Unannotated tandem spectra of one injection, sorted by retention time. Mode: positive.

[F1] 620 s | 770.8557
Mz 146.9885 Int 13
Mz 158.9651 Int 8
Mz 167.9785 Int 10
Mz 184.0743 Int 30
Mz 185.0760 Int 14
Mz 226.9550 Int 100
Mz 228.9547 Int 9
Mz 294.9413 Int 17
Mz 310.9329 Int 11
Mz 362.9266 Int 39
Mz 366.0177 Int 10
Mz 430.9178 Int 31
Mz 433.2384 Int 10
Mz 441.2492 Int 10
Mz 452.1010 Int 11
Mz 474.8891 Int 9
Mz 498.9108 Int 9
Mz 521.8508 Int 11
Mz 524.8420 Int 10
Mz 540.8841 Int 10
Mz 608.5125 Int 9
Mz 627.5427 Int 10
Mz 633.8027 Int 8
Mz 703.4603 Int 20
Mz 704.4638 Int 13
Mz 705.4783 Int 11
Mz 725.5235 Int 11
Mz 768.8270 Int 10

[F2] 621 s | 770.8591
Mz 135.0028 Int 7
Mz 158.9668 Int 13
Mz 159.9668 Int 9
Mz 164.0058 Int 8
Mz 184.0737 Int 73
Mz 185.0788 Int 7
Mz 195.0048 Int 9
Mz 196.0090 Int 8
Mz 226.9538 Int 100
Mz 252.1315 Int 10
Mz 294.9411 Int 28
Mz 298.9229 Int 7
Mz 298.9814 Int 10
Mz 362.9271 Int 27
Mz 413.2725 Int 10
Mz 430.9146 Int 67
Mz 434.9301 Int 9
Mz 480.5483 Int 8
Mz 480.9497 Int 10
Mz 498.8967 Int 11
Mz 597.4971 Int 10
Mz 606.5503 Int 8
Mz 612.3182 Int 12
Mz 628.5380 Int 9
Mz 731.5125 Int 11
Mz 768.1870 Int 8
Mz 768.5715 Int 14
Mz 768.6152 Int 11

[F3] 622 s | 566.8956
Mz 132.9871 Int 5
Mz 135.0075 Int 5
Mz 141.1057 Int 6
Mz 149.1365 Int 6
Mz 158.9657 Int 60
Mz 176.9794 Int 6
Mz 226.9537 Int 100
Mz 227.9533 Int 5
Mz 228.9604 Int 5
Mz 243.9293 Int 6
Mz 247.0944 Int 5
Mz 279.0262 Int 5
Mz 294.9336 Int 6
Mz 301.8859 Int 5
Mz 362.9250 Int 8
Mz 368.8980 Int 5
Mz 388.8464 Int 5
Mz 407.1646 Int 6
Mz 430.3435 Int 6
Mz 450.3000 Int 6
Mz 485.4777 Int 6
Mz 497.3629 Int 5
Mz 522.5512 Int 5
Mz 523.2192 Int 5
Mz 524.2404 Int 10
Mz 563.6362 Int 7
Mz 563.9009 Int 6
Mz 565.3446 Int 9

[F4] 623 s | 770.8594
Mz 135.0005 Int 11
Mz 136.0686 Int 13
Mz 158.9656 Int 10
Mz 184.0743 Int 59
Mz 185.0709 Int 10
Mz 195.0031 Int 19
Mz 224.1049 Int 12
Mz 226.9541 Int 100
Mz 227.9537 Int 15
Mz 228.9544 Int 10
Mz 274.9125 Int 10
Mz 294.9404 Int 45
Mz 362.9337 Int 66
Mz 413.2818 Int 10
Mz 430.9152 Int 23
Mz 430.9908 Int 11
Mz 431.9262 Int 18
Mz 481.8274 Int 11
Mz 497.3762 Int 11
Mz 564.3405 Int 11
Mz 692.2859 Int 12
Mz 703.4738 Int 10
Mz 707.5018 Int 12
Mz 725.4538 Int 11
Mz 730.4827 Int 15
Mz 768.4916 Int 10
Mz 768.5931 Int 18
Mz 768.7056 Int 12

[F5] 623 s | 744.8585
Mz 135.0028 Int 85
Mz 158.9690 Int 35
Mz 184.0771 Int 89
Mz 200.9972 Int 31
Mz 226.9529 Int 50
Mz 228.9604 Int 38
Mz 265.9579 Int 34
Mz 268.9364 Int 33
Mz 270.9819 Int 62
Mz 294.9413 Int 74
Mz 323.1364 Int 43
Mz 336.9302 Int 85
Mz 362.9291 Int 55
Mz 373.1494 Int 30
Mz 375.9688 Int 35
Mz 401.9464 Int 53
Mz 404.9205 Int 36
Mz 430.9109 Int 33
Mz 472.9054 Int 100
Mz 474.9359 Int 33
Mz 540.8895 Int 38
Mz 543.3277 Int 36
Mz 547.3276 Int 30
Mz 602.8602 Int 32
Mz 603.8281 Int 33
Mz 608.8959 Int 36
Mz 705.5181 Int 32
Mz 742.4391 Int 34

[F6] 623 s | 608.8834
Mz 128.0804 Int 11
Mz 129.9913 Int 23
Mz 135.0005 Int 10
Mz 146.9813 Int 11
Mz 158.9616 Int 12
Mz 200.9551 Int 100
Mz 200.9887 Int 12
Mz 225.0743 Int 12
Mz 226.2552 Int 10
Mz 226.9572 Int 44
Mz 227.9587 Int 10
Mz 230.9856 Int 12
Mz 265.9623 Int 21
Mz 266.9882 Int 12
Mz 268.9489 Int 9
Mz 270.9801 Int 26
Mz 282.3245 Int 29
Mz 283.3282 Int 9
Mz 289.2509 Int 10
Mz 302.2491 Int 11
Mz 336.9398 Int 12
Mz 348.2557 Int 12
Mz 470.1952 Int 9
Mz 471.3568 Int 10
Mz 538.6462 Int 12
Mz 606.4327 Int 10
Mz 606.6581 Int 10
Mz 606.7169 Int 10

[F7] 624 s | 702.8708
Mz 121.1057 Int 6
Mz 158.9644 Int 26
Mz 179.0666 Int 5
Mz 184.0735 Int 28
Mz 185.0804 Int 6
Mz 222.2289 Int 5
Mz 226.9535 Int 100
Mz 227.9527 Int 11
Mz 228.9609 Int 6
Mz 265.2513 Int 7
Mz 267.2942 Int 6
Mz 279.2732 Int 10
Mz 294.9401 Int 23
Mz 311.2733 Int 5
Mz 337.2786 Int 18
Mz 338.2887 Int 6
Mz 339.2950 Int 7
Mz 341.3047 Int 6
Mz 362.9285 Int 19
Mz 363.9332 Int 6
Mz 364.2664 Int 5
Mz 387.1764 Int 5
Mz 404.9133 Int 7
Mz 430.9182 Int 11
Mz 457.3421 Int 5
Mz 480.5614 Int 5
Mz 561.5466 Int 5
Mz 591.8286 Int 5

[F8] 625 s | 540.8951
Mz 129.9861 Int 9
Mz 132.9848 Int 10
Mz 135.0088 Int 15
Mz 200.9530 Int 100
Mz 201.9577 Int 21
Mz 226.9558 Int 14
Mz 227.9587 Int 10
Mz 254.2850 Int 12
Mz 265.9648 Int 8
Mz 270.9998 Int 13
Mz 282.3270 Int 16
Mz 284.2934 Int 11
Mz 336.9215 Int 8
Mz 340.8894 Int 11
Mz 343.1087 Int 10
Mz 446.8058 Int 8
Mz 467.8720 Int 8
Mz 468.5266 Int 12
Mz 471.3568 Int 11
Mz 474.2865 Int 9
Mz 474.3212 Int 15
Mz 493.5620 Int 17
Mz 494.5750 Int 10
Mz 520.5922 Int 10
Mz 538.2906 Int 11
Mz 538.3506 Int 11
Mz 538.5922 Int 10
Mz 538.6270 Int 11

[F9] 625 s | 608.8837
Mz 129.9930 Int 11
Mz 135.0044 Int 23
Mz 158.9643 Int 11
Mz 198.9596 Int 11
Mz 200.9551 Int 100
Mz 210.1506 Int 11
Mz 218.9715 Int 12
Mz 226.9542 Int 14
Mz 228.9544 Int 10
Mz 265.9661 Int 26
Mz 268.9429 Int 12
Mz 269.0017 Int 15
Mz 270.9813 Int 27
Mz 282.3227 Int 33
Mz 283.3244 Int 22
Mz 322.8753 Int 11
Mz 336.9291 Int 21
Mz 367.1761 Int 13
Mz 404.9109 Int 13
Mz 406.9522 Int 10
Mz 510.3400 Int 17
Mz 521.5883 Int 10
Mz 541.1341 Int 11
Mz 565.5751 Int 10
Mz 576.3987 Int 11
Mz 605.4871 Int 13
Mz 606.3953 Int 10
Mz 606.4376 Int 10

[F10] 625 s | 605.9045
Mz 129.9884 Int 41
Mz 158.9681 Int 31
Mz 187.9629 Int 19
Mz 191.0697 Int 24
Mz 197.9741 Int 19
Mz 200.9530 Int 100
Mz 201.1778 Int 18
Mz 201.9605 Int 17
Mz 202.1642 Int 17
Mz 217.1055 Int 22
Mz 226.9523 Int 56
Mz 249.1635 Int 33
Mz 265.9638 Int 32
Mz 266.9655 Int 33
Mz 282.3215 Int 45
Mz 283.3244 Int 21
Mz 298.9160 Int 20
Mz 336.9294 Int 16
Mz 351.3451 Int 20
Mz 362.1747 Int 18
Mz 401.1991 Int 16
Mz 502.8728 Int 23
Mz 520.5673 Int 30
Mz 538.8033 Int 24
Mz 556.8497 Int 20
Mz 602.4645 Int 17
Mz 603.4238 Int 38
Mz 603.4818 Int 19

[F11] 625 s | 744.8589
Mz 124.0516 Int 23
Mz 129.9917 Int 24
Mz 135.0030 Int 26
Mz 158.9672 Int 58
Mz 179.1092 Int 22
Mz 184.0742 Int 100
Mz 200.9563 Int 36
Mz 226.9544 Int 43
Mz 259.9301 Int 27
Mz 261.1476 Int 22
Mz 264.2766 Int 22
Mz 265.9647 Int 24
Mz 268.9756 Int 26
Mz 270.9785 Int 70
Mz 333.9436 Int 25
Mz 336.9313 Int 60
Mz 337.8318 Int 25
Mz 341.0621 Int 22
Mz 401.9289 Int 22
Mz 404.9159 Int 44
Mz 407.9079 Int 30
Mz 413.2713 Int 27
Mz 509.8636 Int 28
Mz 593.7426 Int 22
Mz 605.5566 Int 23
Mz 647.5598 Int 26
Mz 705.4921 Int 38
Mz 741.5535 Int 24

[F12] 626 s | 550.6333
Mz 111.1145 Int 8
Mz 140.9591 Int 14
Mz 193.0833 Int 16
Mz 200.9523 Int 14
Mz 208.9464 Int 18
Mz 226.9622 Int 14
Mz 230.9296 Int 13
Mz 269.3151 Int 19
Mz 276.9456 Int 27
Mz 284.9078 Int 13
Mz 296.3306 Int 9
Mz 298.3623 Int 21
Mz 333.1621 Int 16
Mz 349.1774 Int 16
Mz 350.3759 Int 13
Mz 363.1790 Int 9
Mz 395.0401 Int 12
Mz 402.8351 Int 9
Mz 413.2754 Int 12
Mz 435.2415 Int 12
Mz 463.2172 Int 19
Mz 466.3794 Int 15
Mz 480.8450 Int 13
Mz 481.2597 Int 11
Mz 494.8008 Int 17
Mz 531.3638 Int 9
Mz 548.6227 Int 12
Mz 550.6326 Int 100

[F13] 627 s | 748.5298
Mz 135.0051 Int 25
Mz 158.9649 Int 26
Mz 164.0094 Int 18
Mz 184.0757 Int 100
Mz 200.9568 Int 37
Mz 226.9488 Int 26
Mz 270.9758 Int 20
Mz 271.9835 Int 19
Mz 281.9392 Int 21
Mz 305.2876 Int 28
Mz 336.9315 Int 24
Mz 381.3013 Int 20
Mz 387.2983 Int 18
Mz 435.2166 Int 19
Mz 472.9049 Int 18
Mz 472.9352 Int 18
Mz 485.2234 Int 20
Mz 585.5175 Int 18
Mz 605.5491 Int 27
Mz 607.2612 Int 20
Mz 705.4863 Int 25
Mz 709.3798 Int 34
Mz 710.4020 Int 19
Mz 711.3795 Int 22
Mz 721.7759 Int 18
Mz 744.8523 Int 18
Mz 745.4336 Int 21
Mz 748.5331 Int 49

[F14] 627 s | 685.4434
Mz 106.9605 Int 56
Mz 150.1278 Int 39
Mz 158.9690 Int 58
Mz 197.0832 Int 42
Mz 200.9549 Int 46
Mz 226.9498 Int 84
Mz 239.1260 Int 34
Mz 242.9388 Int 39
Mz 244.9712 Int 34
Mz 298.9229 Int 34
Mz 331.0477 Int 48
Mz 362.9250 Int 37
Mz 366.9131 Int 40
Mz 382.3085 Int 41
Mz 398.8824 Int 36
Mz 413.1500 Int 34
Mz 448.2542 Int 34
Mz 489.3046 Int 39
Mz 516.9116 Int 39
Mz 525.8456 Int 35
Mz 528.5554 Int 40
Mz 531.3455 Int 38
Mz 535.4501 Int 50
Mz 544.4911 Int 50
Mz 618.4549 Int 35
Mz 624.7615 Int 41
Mz 683.5617 Int 33
Mz 685.4492 Int 100

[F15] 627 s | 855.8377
Mz 135.0098 Int 26
Mz 151.1606 Int 18
Mz 158.9590 Int 22
Mz 184.0748 Int 49
Mz 185.0791 Int 22
Mz 200.9577 Int 21
Mz 226.9505 Int 100
Mz 279.9777 Int 24
Mz 294.9345 Int 21
Mz 309.1282 Int 18
Mz 310.9328 Int 19
Mz 312.9786 Int 18
Mz 336.9471 Int 20
Mz 362.9252 Int 30
Mz 363.9456 Int 23
Mz 378.9367 Int 18
Mz 379.9242 Int 22
Mz 404.9229 Int 18
Mz 430.9267 Int 26
Mz 446.9169 Int 25
Mz 473.9182 Int 20
Mz 480.5527 Int 20
Mz 545.2808 Int 19
Mz 604.8458 Int 22
Mz 656.2795 Int 27
Mz 721.7919 Int 20
Mz 725.5639 Int 24
Mz 770.5054 Int 20

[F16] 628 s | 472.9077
Mz 129.9884 Int 74
Mz 135.0049 Int 44
Mz 136.0106 Int 39
Mz 158.9640 Int 28
Mz 161.0232 Int 44
Mz 200.7856 Int 27
Mz 200.9509 Int 100
Mz 220.2633 Int 31
Mz 226.9550 Int 52
Mz 239.0152 Int 30
Mz 268.9560 Int 25
Mz 365.0323 Int 33
Mz 370.8769 Int 29
Mz 470.4844 Int 30
Mz 471.3361 Int 45

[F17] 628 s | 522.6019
Mz 128.1142 Int 17
Mz 162.9431 Int 16
Mz 184.9004 Int 11
Mz 200.9669 Int 14
Mz 217.9890 Int 12
Mz 221.1059 Int 16
Mz 226.2552 Int 22
Mz 226.9532 Int 19
Mz 251.1339 Int 13
Mz 254.0344 Int 15
Mz 254.2848 Int 11
Mz 258.2739 Int 14
Mz 266.2928 Int 12
Mz 273.0710 Int 14
Mz 304.2280 Int 14
Mz 311.1154 Int 15
Mz 324.8774 Int 14
Mz 353.8527 Int 17
Mz 390.8695 Int 15
Mz 433.1887 Int 13
Mz 436.4838 Int 18
Mz 465.5160 Int 16
Mz 506.5800 Int 12
Mz 512.0679 Int 16
Mz 519.4713 Int 15
Mz 520.2608 Int 13
Mz 520.3108 Int 14
Mz 522.6049 Int 100

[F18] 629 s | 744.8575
Mz 103.0127 Int 19
Mz 140.9591 Int 20
Mz 150.1273 Int 20
Mz 158.9640 Int 34
Mz 184.0741 Int 59
Mz 185.0763 Int 33
Mz 197.9727 Int 19
Mz 226.9572 Int 100
Mz 248.9688 Int 19
Mz 253.8821 Int 23
Mz 265.9622 Int 46
Mz 268.9788 Int 20
Mz 270.9828 Int 58
Mz 272.0295 Int 25
Mz 294.9459 Int 30
Mz 336.9303 Int 94
Mz 337.9269 Int 19
Mz 362.9250 Int 23
Mz 378.4038 Int 19
Mz 401.9448 Int 19
Mz 404.9210 Int 69
Mz 430.9287 Int 22
Mz 443.3671 Int 20
Mz 604.5276 Int 19
Mz 606.5454 Int 35
Mz 677.5099 Int 19
Mz 692.8306 Int 19
Mz 700.4893 Int 20

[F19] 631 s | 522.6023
Mz 109.1035 Int 19
Mz 129.9907 Int 16
Mz 136.0477 Int 11
Mz 200.9581 Int 13
Mz 203.0707 Int 12
Mz 228.9574 Int 16
Mz 230.9311 Int 14
Mz 262.9001 Int 12
Mz 270.3220 Int 8
Mz 270.9768 Int 8
Mz 271.3242 Int 13
Mz 282.3152 Int 13
Mz 286.3069 Int 12
Mz 291.1529 Int 12
Mz 298.9194 Int 9
Mz 315.1512 Int 10
Mz 352.8950 Int 8
Mz 363.8696 Int 8
Mz 385.1779 Int 10
Mz 385.3185 Int 9
Mz 392.8754 Int 12
Mz 425.3420 Int 8
Mz 429.8070 Int 8
Mz 465.5245 Int 11
Mz 519.3397 Int 20
Mz 520.2654 Int 22
Mz 520.3174 Int 11
Mz 522.6020 Int 100

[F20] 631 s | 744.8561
Mz 158.9651 Int 35
Mz 184.0764 Int 72
Mz 191.0285 Int 35
Mz 197.9783 Int 24
Mz 200.9518 Int 100
Mz 226.9504 Int 88
Mz 265.9651 Int 59
Mz 266.9622 Int 26
Mz 270.9854 Int 49
Mz 277.1543 Int 30
Mz 319.0531 Int 27
Mz 336.9312 Int 80
Mz 339.2965 Int 43
Mz 389.0034 Int 27
Mz 424.8660 Int 28
Mz 430.9134 Int 33
Mz 498.9086 Int 29
Mz 506.8571 Int 27
Mz 506.9154 Int 37
Mz 532.8375 Int 33
Mz 557.7785 Int 25
Mz 573.3781 Int 28
Mz 605.5541 Int 29
Mz 606.5748 Int 28
Mz 607.5212 Int 28
Mz 704.4929 Int 28
Mz 705.4864 Int 68
Mz 741.5211 Int 25

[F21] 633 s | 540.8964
Mz 113.0932 Int 27
Mz 129.9901 Int 40
Mz 134.9728 Int 24
Mz 135.0050 Int 58
Mz 137.0547 Int 26
Mz 158.9666 Int 28
Mz 177.0191 Int 20
Mz 178.9973 Int 25
Mz 198.9989 Int 25
Mz 200.9530 Int 100
Mz 223.9113 Int 19
Mz 226.9524 Int 53
Mz 252.8716 Int 18
Mz 270.9211 Int 18
Mz 270.9736 Int 21
Mz 282.3170 Int 20
Mz 336.9250 Int 20
Mz 366.9092 Int 21
Mz 420.8717 Int 21
Mz 423.2390 Int 19
Mz 493.2349 Int 19
Mz 510.8437 Int 22
Mz 521.2918 Int 21
Mz 537.6070 Int 24
Mz 537.6179 Int 22
Mz 538.5959 Int 22
Mz 538.6314 Int 27
Mz 539.2977 Int 22

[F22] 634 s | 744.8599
Mz 135.0027 Int 29
Mz 158.9666 Int 40
Mz 174.9335 Int 27
Mz 184.0731 Int 100
Mz 185.0818 Int 36
Mz 199.0326 Int 23
Mz 200.9525 Int 55
Mz 221.9709 Int 25
Mz 226.9544 Int 84
Mz 233.1807 Int 29
Mz 243.9401 Int 23
Mz 265.9612 Int 50
Mz 270.9806 Int 72
Mz 277.1808 Int 42
Mz 294.9345 Int 30
Mz 333.9536 Int 28
Mz 336.9308 Int 41
Mz 362.9227 Int 31
Mz 401.9453 Int 49
Mz 444.1008 Int 24
Mz 472.9030 Int 24
Mz 474.9542 Int 24
Mz 528.8300 Int 23
Mz 608.3063 Int 24
Mz 610.7630 Int 25
Mz 676.6607 Int 25
Mz 679.3813 Int 25
Mz 712.4919 Int 29

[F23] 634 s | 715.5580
Mz 158.9690 Int 74
Mz 200.9530 Int 32
Mz 226.9594 Int 57
Mz 242.9238 Int 28
Mz 265.9584 Int 33
Mz 294.9448 Int 24
Mz 310.8381 Int 28
Mz 310.9083 Int 41
Mz 311.0136 Int 26
Mz 329.2455 Int 34
Mz 348.9134 Int 29
Mz 368.1760 Int 22
Mz 374.9314 Int 22
Mz 375.9429 Int 53
Mz 443.9372 Int 25
Mz 466.8767 Int 31
Mz 474.2865 Int 23
Mz 488.8468 Int 27
Mz 511.9328 Int 23
Mz 534.8611 Int 30
Mz 537.8567 Int 28
Mz 540.7962 Int 24
Mz 561.3423 Int 24
Mz 647.5632 Int 78
Mz 648.5690 Int 100
Mz 650.5776 Int 35
Mz 713.4006 Int 27
Mz 713.5016 Int 23

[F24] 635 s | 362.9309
Mz 100.1166 Int 28
Mz 158.9636 Int 100
Mz 159.9668 Int 24
Mz 162.0501 Int 23
Mz 226.9613 Int 46
Mz 227.0372 Int 9
Mz 231.0703 Int 22
Mz 232.0576 Int 16
Mz 237.1114 Int 31
Mz 240.0502 Int 27
Mz 268.3101 Int 24
Mz 304.1967 Int 21
Mz 307.1543 Int 17
Mz 350.1822 Int 20
Mz 361.1868 Int 12
Mz 361.2398 Int 21

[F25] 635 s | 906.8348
Mz 135.0073 Int 14
Mz 226.9538 Int 100
Mz 227.9588 Int 13
Mz 239.9669 Int 15
Mz 240.2013 Int 15
Mz 279.1591 Int 14
Mz 295.1567 Int 15
Mz 362.9326 Int 36
Mz 430.9186 Int 61
Mz 431.9221 Int 33
Mz 498.9051 Int 14
Mz 527.9836 Int 20
Mz 530.8914 Int 15
Mz 566.9052 Int 16
Mz 601.3307 Int 16
Mz 634.8851 Int 13
Mz 639.4166 Int 13
Mz 642.8282 Int 13
Mz 645.3890 Int 14
Mz 753.3168 Int 13
Mz 758.3287 Int 15
Mz 770.8519 Int 14
Mz 771.5220 Int 14
Mz 834.6946 Int 14
Mz 838.8741 Int 21
Mz 839.5833 Int 16
Mz 875.0751 Int 14
Mz 903.8732 Int 13

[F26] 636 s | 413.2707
Mz 116.0542 Int 49
Mz 123.0407 Int 46
Mz 123.1003 Int 19
Mz 150.1273 Int 100
Mz 179.0639 Int 45
Mz 187.1888 Int 45
Mz 189.0177 Int 39
Mz 189.0559 Int 28
Mz 190.0148 Int 43
Mz 222.9104 Int 34
Mz 238.1115 Int 49
Mz 239.0860 Int 32
Mz 253.1058 Int 34
Mz 261.0672 Int 39
Mz 280.0610 Int 45
Mz 291.1053 Int 27
Mz 293.1804 Int 34
Mz 300.1146 Int 36
Mz 301.1420 Int 41
Mz 301.2880 Int 19
Mz 345.1282 Int 36
Mz 371.2449 Int 43
Mz 373.1763 Int 40
Mz 411.3962 Int 13

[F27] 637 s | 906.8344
Mz 158.9639 Int 41
Mz 193.0943 Int 15
Mz 200.9492 Int 17
Mz 218.9274 Int 13
Mz 226.9527 Int 27
Mz 240.2013 Int 18
Mz 270.9736 Int 20
Mz 294.9416 Int 17
Mz 329.1566 Int 16
Mz 329.2433 Int 14
Mz 362.9279 Int 64
Mz 391.1377 Int 19
Mz 430.9184 Int 100
Mz 432.9485 Int 16
Mz 433.0313 Int 18
Mz 483.8566 Int 15
Mz 485.2058 Int 20
Mz 498.9018 Int 34
Mz 566.8944 Int 20
Mz 634.8871 Int 28
Mz 649.5872 Int 15
Mz 660.4208 Int 17
Mz 699.5468 Int 20
Mz 760.8792 Int 14
Mz 762.3347 Int 14
Mz 835.5170 Int 16
Mz 903.7513 Int 21
Mz 904.5674 Int 17

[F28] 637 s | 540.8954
Mz 123.0451 Int 20
Mz 129.9884 Int 38
Mz 133.9827 Int 18
Mz 135.0058 Int 39
Mz 136.1127 Int 18
Mz 158.9646 Int 58
Mz 176.0619 Int 17
Mz 179.1065 Int 20
Mz 197.9839 Int 19
Mz 200.9536 Int 100
Mz 222.1578 Int 19
Mz 226.9542 Int 38
Mz 256.1577 Int 22
Mz 265.9681 Int 29
Mz 267.1183 Int 20
Mz 268.9625 Int 24
Mz 270.9768 Int 22
Mz 271.9803 Int 19
Mz 292.9998 Int 18
Mz 305.1312 Int 16
Mz 320.9578 Int 19
Mz 352.9211 Int 16
Mz 364.1468 Int 21
Mz 406.7190 Int 23
Mz 420.8717 Int 17
Mz 537.6091 Int 20
Mz 538.6294 Int 18
Mz 539.3832 Int 18

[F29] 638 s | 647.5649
Mz 111.1292 Int 11
Mz 137.0574 Int 18
Mz 150.1249 Int 11
Mz 158.9661 Int 12
Mz 198.9765 Int 11
Mz 226.9526 Int 16
Mz 237.1175 Int 11
Mz 242.9222 Int 15
Mz 255.1236 Int 11
Mz 265.9746 Int 14
Mz 282.3147 Int 34
Mz 310.3611 Int 11
Mz 341.3011 Int 12
Mz 368.2103 Int 13
Mz 372.1965 Int 12
Mz 398.8904 Int 12
Mz 399.2243 Int 14
Mz 417.2092 Int 11
Mz 417.3068 Int 15
Mz 420.8431 Int 13
Mz 445.1751 Int 14
Mz 445.3599 Int 13
Mz 447.9129 Int 11
Mz 581.1627 Int 13
Mz 614.9064 Int 14
Mz 644.5500 Int 14
Mz 645.5508 Int 11
Mz 647.5681 Int 100

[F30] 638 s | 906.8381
Mz 135.0075 Int 23
Mz 150.1330 Int 28
Mz 158.9640 Int 73
Mz 226.9557 Int 100
Mz 228.9605 Int 22
Mz 271.1177 Int 26
Mz 284.9212 Int 25
Mz 294.9405 Int 27
Mz 336.1366 Int 26
Mz 362.9311 Int 42
Mz 364.9372 Int 25
Mz 425.2230 Int 21
Mz 430.9182 Int 76
Mz 431.9196 Int 32
Mz 457.1251 Int 29
Mz 498.8994 Int 65
Mz 499.9005 Int 29
Mz 533.4717 Int 23
Mz 546.5829 Int 28
Mz 560.5363 Int 22
Mz 566.8880 Int 44
Mz 634.8881 Int 40
Mz 686.4545 Int 22
Mz 702.8544 Int 21
Mz 703.2997 Int 23
Mz 766.5276 Int 31
Mz 772.7887 Int 28
Mz 840.6967 Int 23

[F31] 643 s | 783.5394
Mz 151.1288 Int 24
Mz 184.0755 Int 95
Mz 213.0514 Int 27
Mz 216.9266 Int 25
Mz 226.9541 Int 55
Mz 242.9281 Int 40
Mz 269.2400 Int 26
Mz 287.1595 Int 31
Mz 326.0695 Int 26
Mz 337.2431 Int 29
Mz 375.9611 Int 28
Mz 376.8955 Int 27
Mz 398.8841 Int 40
Mz 433.2011 Int 26
Mz 443.9432 Int 27
Mz 447.7823 Int 23
Mz 447.9087 Int 38
Mz 465.9154 Int 25
Mz 467.8893 Int 24
Mz 503.3237 Int 29
Mz 516.8030 Int 24
Mz 534.8423 Int 24
Mz 647.5672 Int 100
Mz 648.5612 Int 84
Mz 649.6043 Int 26
Mz 671.7412 Int 23
Mz 723.4932 Int 23
Mz 780.8205 Int 30

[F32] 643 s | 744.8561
Mz 184.0759 Int 44
Mz 200.9521 Int 52
Mz 226.9547 Int 100
Mz 265.9778 Int 52
Mz 270.9801 Int 50
Mz 336.9283 Int 41
Mz 362.9268 Int 42
Mz 401.9619 Int 47
Mz 404.9272 Int 84
Mz 405.9167 Int 41
Mz 407.9642 Int 41
Mz 430.9247 Int 57
Mz 472.9071 Int 37
Mz 472.9409 Int 74
Mz 474.9538 Int 58
Mz 540.9035 Int 57
Mz 542.9242 Int 49
Mz 597.3317 Int 53
Mz 601.5026 Int 35
Mz 605.5589 Int 47
Mz 605.9035 Int 35
Mz 625.2939 Int 37
Mz 655.7850 Int 41
Mz 678.9923 Int 43
Mz 682.2946 Int 49
Mz 686.5275 Int 36
Mz 723.5521 Int 37
Mz 742.8277 Int 41

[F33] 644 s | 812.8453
Mz 107.9652 Int 23
Mz 149.9908 Int 18
Mz 150.1288 Int 100
Mz 151.1350 Int 22
Mz 184.0745 Int 42
Mz 200.9546 Int 38
Mz 207.9963 Int 30
Mz 209.0097 Int 18
Mz 226.9552 Int 95
Mz 242.9182 Int 20
Mz 336.9339 Int 47
Mz 362.9221 Int 19
Mz 377.3864 Int 22
Mz 401.9332 Int 46
Mz 404.9098 Int 28
Mz 430.9152 Int 28
Mz 446.9001 Int 19
Mz 456.8443 Int 18
Mz 469.9147 Int 19
Mz 469.9714 Int 19
Mz 472.9028 Int 29
Mz 474.9401 Int 28
Mz 475.9566 Int 18
Mz 540.9055 Int 28
Mz 570.8885 Int 22
Mz 647.5521 Int 22
Mz 647.5836 Int 34
Mz 653.0155 Int 19

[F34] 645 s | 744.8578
Mz 158.9690 Int 34
Mz 160.9702 Int 26
Mz 164.0042 Int 40
Mz 184.0725 Int 73
Mz 185.0791 Int 20
Mz 195.0045 Int 17
Mz 200.9537 Int 100
Mz 226.9535 Int 71
Mz 227.9599 Int 28
Mz 244.9343 Int 23
Mz 268.9658 Int 17
Mz 269.9622 Int 23
Mz 270.9822 Int 68
Mz 294.9413 Int 17
Mz 310.9469 Int 26
Mz 333.9472 Int 19
Mz 336.9339 Int 68
Mz 362.9345 Int 19
Mz 381.2935 Int 23
Mz 390.8504 Int 17
Mz 406.9493 Int 20
Mz 469.2851 Int 20
Mz 474.9629 Int 25
Mz 565.8165 Int 23
Mz 603.5592 Int 19
Mz 605.5551 Int 27
Mz 705.4941 Int 21
Mz 741.5861 Int 18

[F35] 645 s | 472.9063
Mz 129.9893 Int 17
Mz 132.9896 Int 14
Mz 135.0029 Int 15
Mz 135.0190 Int 19
Mz 158.9667 Int 20
Mz 174.0528 Int 17
Mz 197.9755 Int 28
Mz 198.9821 Int 16
Mz 200.9531 Int 100
Mz 201.9633 Int 13
Mz 226.9443 Int 11
Mz 228.9514 Int 15
Mz 265.9692 Int 25
Mz 266.9637 Int 14
Mz 270.9113 Int 13
Mz 270.9794 Int 11
Mz 271.9868 Int 19
Mz 286.0342 Int 13
Mz 334.9736 Int 13
Mz 336.9215 Int 11
Mz 337.1627 Int 19
Mz 376.9148 Int 15
Mz 404.9309 Int 18
Mz 427.4173 Int 11
Mz 466.8610 Int 13
Mz 470.3678 Int 15
Mz 471.1192 Int 12
Mz 471.3595 Int 24

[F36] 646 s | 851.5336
Mz 135.0018 Int 26
Mz 149.0782 Int 12
Mz 158.9645 Int 23
Mz 184.0772 Int 10
Mz 197.0804 Int 13
Mz 226.9527 Int 100
Mz 265.9681 Int 10
Mz 271.0522 Int 10
Mz 294.9516 Int 12
Mz 362.9250 Int 31
Mz 375.9533 Int 10
Mz 378.9035 Int 11
Mz 380.8933 Int 11
Mz 409.0744 Int 11
Mz 430.9283 Int 19
Mz 472.9176 Int 10
Mz 474.9455 Int 13
Mz 510.5918 Int 10
Mz 533.2740 Int 12
Mz 534.8514 Int 11
Mz 556.8381 Int 12
Mz 603.8282 Int 10
Mz 647.5663 Int 18
Mz 648.5862 Int 13
Mz 716.2047 Int 11
Mz 768.5897 Int 12
Mz 789.5815 Int 13
Mz 848.6437 Int 14

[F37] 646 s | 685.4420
Mz 106.9502 Int 26
Mz 151.1337 Int 35
Mz 158.9639 Int 23
Mz 159.9718 Int 38
Mz 200.9543 Int 30
Mz 207.0263 Int 33
Mz 226.9556 Int 91
Mz 230.9251 Int 25
Mz 258.9012 Int 28
Mz 276.9324 Int 35
Mz 285.9535 Int 26
Mz 299.9147 Int 26
Mz 336.9288 Int 30
Mz 352.8987 Int 25
Mz 366.8597 Int 24
Mz 366.9079 Int 44
Mz 413.3482 Int 25
Mz 454.1387 Int 30
Mz 456.3340 Int 29
Mz 468.2079 Int 29
Mz 493.2305 Int 24
Mz 549.3129 Int 24
Mz 551.3297 Int 31
Mz 574.8278 Int 27
Mz 614.3341 Int 24
Mz 683.4170 Int 28
Mz 683.4552 Int 28
Mz 685.4412 Int 100

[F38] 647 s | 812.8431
Mz 150.1277 Int 100
Mz 151.1305 Int 23
Mz 158.9615 Int 12
Mz 184.0773 Int 14
Mz 200.9527 Int 23
Mz 208.0045 Int 13
Mz 226.9540 Int 15
Mz 270.9816 Int 33
Mz 271.9836 Int 13
Mz 294.9482 Int 12
Mz 336.9644 Int 12
Mz 339.0033 Int 18
Mz 391.3896 Int 12
Mz 401.9563 Int 11
Mz 404.9171 Int 23
Mz 430.9284 Int 18
Mz 474.9466 Int 16
Mz 604.7919 Int 12
Mz 605.5478 Int 14
Mz 606.1680 Int 12
Mz 651.8412 Int 14
Mz 671.2564 Int 12
Mz 676.6193 Int 12
Mz 744.4921 Int 18
Mz 784.8464 Int 12
Mz 808.6022 Int 15
Mz 809.6041 Int 12
Mz 810.6804 Int 12

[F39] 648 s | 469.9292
Mz 129.9884 Int 100
Mz 135.0051 Int 43
Mz 150.0566 Int 50
Mz 158.9631 Int 70
Mz 197.9756 Int 38
Mz 200.9566 Int 46
Mz 244.8907 Int 25
Mz 252.1347 Int 40
Mz 265.1055 Int 34
Mz 265.9649 Int 24
Mz 266.9948 Int 26
Mz 267.0598 Int 29
Mz 269.1159 Int 25
Mz 280.9143 Int 34
Mz 293.2144 Int 38
Mz 296.0635 Int 18
Mz 328.0671 Int 44
Mz 330.8956 Int 27
Mz 337.1481 Int 25
Mz 339.2526 Int 37
Mz 421.2351 Int 43
Mz 445.3389 Int 24
Mz 467.5361 Int 44

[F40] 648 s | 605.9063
Mz 129.9895 Int 32
Mz 158.9649 Int 30
Mz 162.9482 Int 20
Mz 198.9596 Int 14
Mz 200.9555 Int 100
Mz 201.0283 Int 11
Mz 225.1041 Int 13
Mz 226.9541 Int 42
Mz 235.1755 Int 16
Mz 237.1114 Int 19
Mz 265.9640 Int 16
Mz 267.2745 Int 20
Mz 291.1359 Int 13
Mz 296.2142 Int 15
Mz 299.9216 Int 12
Mz 311.1259 Int 11
Mz 324.3575 Int 19
Mz 333.9509 Int 16
Mz 335.0246 Int 14
Mz 351.1922 Int 12
Mz 363.1753 Int 12
Mz 422.8542 Int 12
Mz 520.5831 Int 13
Mz 520.5967 Int 12
Mz 538.5862 Int 14
Mz 603.5103 Int 12
Mz 603.5543 Int 11
Mz 604.4019 Int 13

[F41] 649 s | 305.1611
Mz 91.0557 Int 21
Mz 105.0671 Int 17
Mz 126.9298 Int 19
Mz 129.9907 Int 17
Mz 212.2375 Int 56
Mz 213.2403 Int 15
Mz 273.1335 Int 14
Mz 278.1725 Int 8
Mz 290.1893 Int 22
Mz 305.1598 Int 100

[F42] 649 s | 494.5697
Mz 135.0121 Int 6
Mz 157.0777 Int 4
Mz 158.9678 Int 6
Mz 172.1257 Int 6
Mz 197.0693 Int 3
Mz 219.9179 Int 7
Mz 226.9532 Int 5
Mz 228.2293 Int 7
Mz 231.0824 Int 9
Mz 239.9669 Int 9
Mz 246.9693 Int 6
Mz 262.9001 Int 5
Mz 270.3122 Int 8
Mz 270.7574 Int 4
Mz 282.9058 Int 6
Mz 309.9090 Int 5
Mz 352.1178 Int 4
Mz 353.1044 Int 5
Mz 357.1455 Int 5
Mz 359.2604 Int 5
Mz 360.8503 Int 7
Mz 381.3013 Int 6
Mz 429.2378 Int 6
Mz 436.5129 Int 7
Mz 461.2148 Int 4
Mz 488.0156 Int 3
Mz 492.5482 Int 5
Mz 494.5704 Int 100

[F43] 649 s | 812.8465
Mz 135.1069 Int 21
Mz 150.1290 Int 100
Mz 151.1301 Int 19
Mz 158.9690 Int 30
Mz 184.0719 Int 19
Mz 190.9487 Int 19
Mz 226.9546 Int 55
Mz 249.1572 Int 18
Mz 294.9436 Int 17
Mz 314.2863 Int 22
Mz 362.9272 Int 28
Mz 401.9377 Int 23
Mz 404.9209 Int 17
Mz 430.9361 Int 21
Mz 469.9288 Int 21
Mz 472.9157 Int 35
Mz 537.8979 Int 17
Mz 540.8939 Int 67
Mz 542.9561 Int 19
Mz 546.9319 Int 22
Mz 548.1660 Int 18
Mz 608.8815 Int 21
Mz 638.9638 Int 17
Mz 676.8730 Int 17
Mz 704.8099 Int 17
Mz 708.7941 Int 18
Mz 718.7635 Int 18
Mz 769.2409 Int 18

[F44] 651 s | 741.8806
Mz 123.0385 Int 33
Mz 158.9598 Int 33
Mz 184.0757 Int 40
Mz 195.0017 Int 41
Mz 200.9563 Int 83
Mz 201.9520 Int 38
Mz 216.9313 Int 32
Mz 220.0625 Int 32
Mz 220.2102 Int 33
Mz 226.9567 Int 97
Mz 263.2132 Int 33
Mz 265.9640 Int 100
Mz 294.9388 Int 67
Mz 336.9315 Int 85
Mz 343.3263 Int 33
Mz 378.2800 Int 34
Mz 401.9459 Int 34
Mz 430.9135 Int 40
Mz 467.1362 Int 38
Mz 470.8039 Int 36
Mz 471.3438 Int 43
Mz 472.9016 Int 52
Mz 520.8511 Int 33
Mz 530.8043 Int 43
Mz 556.8859 Int 40
Mz 596.8454 Int 40
Mz 638.8632 Int 36
Mz 734.8000 Int 32

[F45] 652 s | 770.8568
Mz 106.9543 Int 7
Mz 135.0068 Int 10
Mz 146.9789 Int 7
Mz 150.1249 Int 7
Mz 158.9658 Int 16
Mz 158.9991 Int 12
Mz 184.0744 Int 30
Mz 226.9530 Int 100
Mz 227.9581 Int 7
Mz 270.9801 Int 12
Mz 315.0135 Int 7
Mz 333.3184 Int 7
Mz 336.9142 Int 7
Mz 362.9290 Int 51
Mz 363.9449 Int 8
Mz 366.9207 Int 8
Mz 430.9179 Int 29
Mz 431.9345 Int 7
Mz 502.8907 Int 7
Mz 524.8421 Int 7
Mz 547.2903 Int 7
Mz 611.5453 Int 7
Mz 627.5190 Int 8
Mz 661.7308 Int 7
Mz 709.5308 Int 8
Mz 709.5732 Int 8
Mz 727.4547 Int 8
Mz 731.4944 Int 7

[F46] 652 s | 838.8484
Mz 150.9869 Int 9
Mz 158.9674 Int 20
Mz 160.1027 Int 9
Mz 173.0722 Int 8
Mz 185.0845 Int 8
Mz 216.9308 Int 9
Mz 226.9552 Int 83
Mz 242.9326 Int 9
Mz 255.1267 Int 12
Mz 294.9410 Int 18
Mz 362.9339 Int 71
Mz 364.9258 Int 10
Mz 430.9193 Int 100
Mz 431.9297 Int 8
Mz 498.9136 Int 28
Mz 502.8728 Int 9
Mz 565.1776 Int 10
Mz 566.9009 Int 19
Mz 578.8860 Int 8
Mz 633.4771 Int 10
Mz 659.3166 Int 9
Mz 678.3132 Int 10
Mz 713.2624 Int 11
Mz 767.6135 Int 10
Mz 768.6559 Int 9
Mz 778.6365 Int 9
Mz 835.6033 Int 9
Mz 837.1286 Int 10

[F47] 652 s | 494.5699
Mz 135.0033 Int 4
Mz 158.9691 Int 3
Mz 163.0727 Int 3
Mz 171.0464 Int 4
Mz 172.1205 Int 4
Mz 213.0514 Int 2
Mz 216.9266 Int 4
Mz 217.1260 Int 4
Mz 222.1192 Int 4
Mz 235.0992 Int 3
Mz 241.9224 Int 3
Mz 243.0225 Int 3
Mz 243.2832 Int 4
Mz 269.9426 Int 3
Mz 270.3188 Int 2
Mz 289.0276 Int 3
Mz 357.1586 Int 3
Mz 381.2935 Int 3
Mz 390.2566 Int 3
Mz 399.8807 Int 3
Mz 429.3079 Int 3
Mz 435.2997 Int 3
Mz 478.5435 Int 4
Mz 491.3878 Int 2
Mz 492.2365 Int 3
Mz 492.3072 Int 4
Mz 492.7665 Int 3
Mz 494.5714 Int 100

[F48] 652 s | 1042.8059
Mz 180.0693 Int 20
Mz 216.9237 Int 16
Mz 226.9541 Int 100
Mz 227.9589 Int 17
Mz 235.1022 Int 15
Mz 362.9381 Int 31
Mz 394.9650 Int 15
Mz 430.9154 Int 66
Mz 446.8816 Int 23
Mz 498.8968 Int 31
Mz 566.8903 Int 27
Mz 634.8802 Int 34
Mz 666.8500 Int 17
Mz 676.3605 Int 17
Mz 702.8776 Int 32
Mz 767.7734 Int 16
Mz 768.6063 Int 16
Mz 769.5342 Int 16
Mz 827.7690 Int 15
Mz 833.1085 Int 16
Mz 840.4024 Int 18
Mz 844.3013 Int 18
Mz 844.5789 Int 19
Mz 888.7216 Int 21
Mz 906.8314 Int 18
Mz 926.9225 Int 19
Mz 948.7534 Int 17
Mz 949.7897 Int 20

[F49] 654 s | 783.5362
Mz 122.1020 Int 21
Mz 146.9789 Int 43
Mz 184.0752 Int 45
Mz 226.9552 Int 83
Mz 239.9608 Int 23
Mz 244.9281 Int 30
Mz 315.0311 Int 23
Mz 362.9250 Int 32
Mz 378.9112 Int 23
Mz 392.3066 Int 28
Mz 399.8807 Int 26
Mz 446.9826 Int 25
Mz 508.9158 Int 21
Mz 514.8889 Int 30
Mz 529.9610 Int 21
Mz 534.8424 Int 22
Mz 544.8580 Int 22
Mz 562.7908 Int 24
Mz 571.8970 Int 21
Mz 589.7872 Int 27
Mz 599.5225 Int 26
Mz 601.5367 Int 25
Mz 616.6053 Int 22
Mz 647.5612 Int 100
Mz 648.5684 Int 32
Mz 748.3271 Int 22
Mz 780.5295 Int 25
Mz 781.6938 Int 33

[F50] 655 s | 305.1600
Mz 91.0561 Int 44
Mz 155.0663 Int 28
Mz 212.2437 Int 23
Mz 213.2374 Int 22
Mz 214.2528 Int 34
Mz 263.1260 Int 27
Mz 289.0851 Int 5
Mz 290.1825 Int 21
Mz 294.0261 Int 28
Mz 305.1609 Int 100

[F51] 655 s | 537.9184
Mz 129.9879 Int 36
Mz 130.0815 Int 20
Mz 130.9919 Int 30
Mz 158.9682 Int 40
Mz 197.9777 Int 20
Mz 200.9514 Int 100
Mz 200.9803 Int 24
Mz 226.9521 Int 48
Mz 230.9312 Int 20
Mz 231.0642 Int 21
Mz 244.2589 Int 24
Mz 254.2845 Int 27
Mz 255.2825 Int 26
Mz 265.9707 Int 42
Mz 269.9622 Int 20
Mz 270.3089 Int 25
Mz 282.3172 Int 26
Mz 285.1161 Int 21
Mz 311.3225 Int 25
Mz 334.9372 Int 27
Mz 387.1999 Int 18
Mz 403.2786 Int 20
Mz 420.8660 Int 20
Mz 492.5599 Int 26
Mz 495.5428 Int 30
Mz 523.8167 Int 20
Mz 535.3120 Int 21
Mz 536.3281 Int 22

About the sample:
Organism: Homo sapiens
Instrument: maXis
Study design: Longitudinal sputum samples from cystic fibrosis patients were profiled by untargeted LC-MS/MS to see how the sputum metabolome changes through pulmonary exacerbation, treatment and stable periods. The design also examines patient-to-patient variation, including one patient followed over several exacerbations.
Material: sputum
Extract: ethyl acetate then methanol
Clinical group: cystic fibrosis
Method: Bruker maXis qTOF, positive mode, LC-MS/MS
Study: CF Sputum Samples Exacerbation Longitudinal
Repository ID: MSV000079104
